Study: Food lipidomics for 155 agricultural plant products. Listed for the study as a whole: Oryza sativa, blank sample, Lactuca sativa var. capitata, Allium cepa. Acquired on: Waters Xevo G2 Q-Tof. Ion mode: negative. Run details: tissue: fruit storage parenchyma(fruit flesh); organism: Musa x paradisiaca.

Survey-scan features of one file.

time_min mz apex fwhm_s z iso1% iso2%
0.05 182.9518 2.5e2 2 - - -
0.06 123.0554 4.9e2 2 - - -
0.06 217.8477 2.7e2 3 - - -
0.08 259.8148 3.8e2 1 - - -
0.09 257.8219 6.3e2 2 - - -
0.09 121.0403 2.2e2 2 - - -
0.09 295.0419 2.1e2 2 - - -
0.09 206.9739 5.1e2 2 - - -
0.09 261.8926 2.9e2 4 - - -
0.10 189.8525 3.8e2 2 - - -
0.10 102.9469 2.0e2 2 - - -
0.10 141.8649 5.2e2 6 - - -
0.10 178.9731 2.4e2 1 - - -
0.11 168.8866 6.5e2 2 - - -
0.12 320.7116 6.9e2 3 - - -
0.12 187.8584 6.8e2 3 - - -
0.12 180.9217 4.6e2 2 - - -
0.12 107.0264 4.1e2 2 - - -
0.12 341.0510 3.4e2 5 - - -
0.12 214.8754 2.7e2 2 - - -
0.12 136.8608 2.2e2 6 - - -
0.13 303.9391 4.4e2 2 - - -
0.13 255.8190 3.8e2 3 - - -
0.13 168.8905 3.2e2 1 - - -
0.13 134.8647 3.1e2 2 - - -
0.13 256.9512 2.0e2 2 - - -
0.14 305.9336 3.1e2 2 - - -
0.14 141.8697 5.3e2 2 - - -
0.14 182.8359 4.8e2 1 - - -
0.14 146.9378 2.7e2 2 - - -
0.14 144.8791 6.3e2 3 - - -
0.15 125.8755 3.3e2 2 - - -
0.15 123.0568 3.1e2 2 - - -
0.15 210.9446 7.0e2 2 - - -
0.15 143.8637 4.2e2 1 - - -
0.15 195.9042 2.1e2 4 - - -
0.16 178.9778 6.8e2 3 - - -
0.16 320.7177 3.2e2 2 - - -
0.16 122.8952 3.1e2 1 - - -
0.16 168.8866 2.3e2 2 - - -
0.17 132.8685 5.2e2 1 - - -
0.17 305.9326 4.0e2 2 - - -
0.17 255.8221 3.7e2 1 - - -
0.17 148.0465 2.8e2 3 - - -
0.17 214.8836 4.2e2 2 - - -
0.17 322.7118 3.4e2 4 - - -
0.17 127.8628 3.0e2 2 - - -
0.17 341.9120 2.8e2 3 - - -
0.17 121.0413 2.9e2 2 - - -
0.18 261.8897 4.8e2 1 - - -
0.18 303.9343 3.5e2 3 - - -
0.18 170.8840 2.8e2 2 - - -
0.18 261.8926 2.6e2 4 - - -
0.18 295.0498 2.2e2 3 - - -
0.19 195.8073 7.0e2 3 - - -
0.19 136.0487 3.0e2 2 - - -
0.19 341.0519 2.0e2 2 - - -
0.19 144.8837 2.8e2 2 - - -
0.19 142.0391 2.4e2 2 - - -
0.19 102.9479 2.3e2 2 - - -
0.20 164.8370 3.6e2 4 - - -
0.20 127.8668 2.4e2 1 - - -
0.20 189.8581 5.0e2 7 - - -
0.20 134.8652 4.6e2 3 - - -
0.20 263.8869 2.3e2 3 - - -
0.21 168.8839 5.4e2 1 - - -
0.21 143.8638 3.1e2 1 - - -
0.21 134.9880 2.4e2 2 - - -
0.21 137.0050 2.0e2 2 - - -
0.22 441.0310 2.5e2 9 - - -
0.23 206.9718 5.8e2 9 - - -
0.23 178.9782 4.1e2 9 - - -
0.23 144.8754 3.9e2 3 - - -
0.23 299.0009 3.4e2 10 - - -
0.26 426.1248 5.3e2 9 - - -
0.26 137.0331 3.8e2 7 - - -
0.29 167.8766 2.9e2 8 - - -
0.36 225.1130 5.7e2 6 - - -
0.36 144.8801 3.6e2 4 - - -
0.36 324.7123 3.5e2 2 - - -
0.36 109.0379 5.5e2 2 - - -
0.36 429.9935 4.0e2 3 - - -
0.36 305.9208 3.6e2 2 - - -
0.37 253.0017 3.3e2 3 - - -
0.37 164.8351 2.4e2 1 - - -
0.38 257.8190 2.2e2 2 - - -
0.38 189.8584 4.1e2 3 - - -
0.38 322.7186 3.4e2 3 - - -
0.38 255.8200 3.2e2 2 - - -
0.39 141.8676 4.4e2 3 - - -
0.39 187.8605 5.9e2 3 - - -
0.39 137.0068 4.3e2 2 - - -
0.40 210.9509 5.8e2 3 - - -
0.40 146.9374 5.6e2 3 - - -
0.40 102.9461 5.2e2 4 - - -
0.40 166.9059 3.6e2 3 - - -
0.40 182.9225 6.2e2 2 - - -
0.40 320.7176 5.3e2 2 - - -
0.40 102.9498 4.4e2 3 - - -
0.40 232.7622 4.0e2 2 - - -
0.40 278.7362 3.4e2 4 - - -
0.41 178.9763 7.3e2 2 - - -
0.41 276.7424 5.8e2 3 - - -
0.41 143.8632 3.0e2 5 - - -
0.41 134.9875 1.9e2 4 - - -
0.42 190.9291 2.9e2 2 - - -
0.42 180.8962 2.7e2 1 - - -
0.42 187.8576 5.7e2 3 - - -
0.42 106.0405 3.0e2 2 - - -
0.42 109.0406 7.2e2 1 - - -
0.43 180.8402 7.2e2 2 - - -
0.43 299.0046 3.3e2 2 - - -
0.43 195.9077 1.9e2 5 - - -
0.43 144.8789 3.5e2 4 - - -
0.43 227.1272 3.3e2 3 - - -
0.43 303.9402 2.0e2 2 - - -
0.44 214.8810 4.9e2 1 - - -
0.44 295.0455 3.7e2 4 - - -
0.44 180.9281 3.7e2 1 - - -
0.44 303.9435 2.8e2 3 - - -
0.44 168.8880 4.4e2 2 - - -
0.44 178.9777 2.9e2 2 - - -
0.44 178.9750 4.5e2 2 - - -
0.44 121.0392 3.5e2 5 - - -
0.45 189.8596 6.9e2 3 - - -
0.45 187.8616 6.2e2 4 - - -
0.45 322.7223 5.3e2 2 - - -
0.46 102.9490 3.2e2 2 - - -
0.46 142.8777 2.3e2 3 - - -
0.47 141.8670 6.6e2 1 - - -
0.47 255.8194 5.5e2 2 - - -
0.47 256.9624 5.2e2 1 - - -
0.47 259.8148 3.4e2 3 - - -
0.47 252.9929 2.9e2 2 - - -
0.47 145.0517 2.2e2 2 - - -
0.48 257.8194 6.8e2 3 - - -
0.48 199.8049 4.6e2 3 - - -
0.48 223.8390 3.0e2 2 - - -
0.49 127.8681 2.0e2 1 - - -
0.49 210.9479 5.8e2 2 - - -
0.49 178.9768 4.9e2 2 - - -
0.49 184.9496 3.1e2 3 - - -
0.50 162.8401 5.1e2 3 - - -
0.50 199.8002 3.4e2 3 - - -
0.50 179.8375 2.3e2 3 - - -
0.50 109.0407 5.3e2 1 - - -
0.51 142.8826 2.6e2 2 - - -
0.51 341.9055 2.0e2 2 - - -
0.51 305.9363 2.4e2 5 - - -
0.52 318.7208 2.3e2 5 - - -
0.52 297.8746 2.1e2 2 - - -
0.52 160.8422 6.0e2 4 - - -
0.52 239.0656 5.8e2 2 - - -
0.52 261.8869 5.0e2 2 - - -
0.52 297.8701 2.5e2 3 - - -
0.52 252.9980 2.4e2 2 - - -
0.52 100.9287 2.8e2 4 - - -
0.53 211.1357 4.8e2 4 - - -
0.53 320.7219 3.7e2 3 - - -
0.55 341.0509 3.9e2 2 - - -
0.55 148.0501 2.7e2 4 - - -
0.55 144.8789 5.3e2 3 - - -
0.57 261.8928 4.1e2 3 - - -
0.57 206.9757 4.2e2 4 - - -
0.57 137.0087 2.5e2 3 - - -
0.58 339.9145 5.0e2 2 - - -
0.58 239.0700 3.5e2 3 - - -
0.58 320.7163 5.7e2 9 - - -
0.58 224.8274 4.4e2 2 - - -
0.58 252.9980 3.9e2 2 - - -
0.58 134.8650 2.2e2 2 - - -
0.59 259.8170 3.6e2 1 - - -
0.59 257.8193 5.6e2 7 - - -
0.59 187.8595 4.6e2 2 - - -
0.59 136.0543 2.1e2 4 - - -
0.60 189.8586 4.3e2 2 - - -
0.60 168.8843 2.1e2 1 - - -
0.60 141.8649 2.8e2 4 - - -
0.61 341.0504 3.8e2 3 - - -
0.61 107.0224 6.1e2 1 - - -
0.61 210.9515 5.4e2 3 - - -
0.62 303.9383 7.0e2 2 - - -
0.62 309.2070 5.2e2 2 - - -
0.62 134.8654 3.5e2 1 - - -
0.62 299.8739 3.0e2 2 - - -
0.62 137.0255 2.0e2 2 - - -
0.62 142.8813 2.0e2 6 - - -
0.62 297.8611 2.8e2 2 - - -
0.62 341.9105 2.6e2 5 - - -
0.63 125.8717 2.1e2 3 - - -
0.64 109.0363 4.0e2 2 - - -
0.64 182.9560 3.2e2 2 - - -
0.65 210.9465 4.1e2 3 - - -
0.66 320.7119 3.7e2 4 - - -
0.66 189.8571 2.8e2 3 - - -
0.67 143.8631 3.0e2 4 - - -
0.67 214.8791 2.0e2 3 - - -
0.67 160.8402 5.8e2 5 - - -
0.67 261.8997 4.2e2 1 - - -
0.67 132.8671 3.5e2 2 - - -
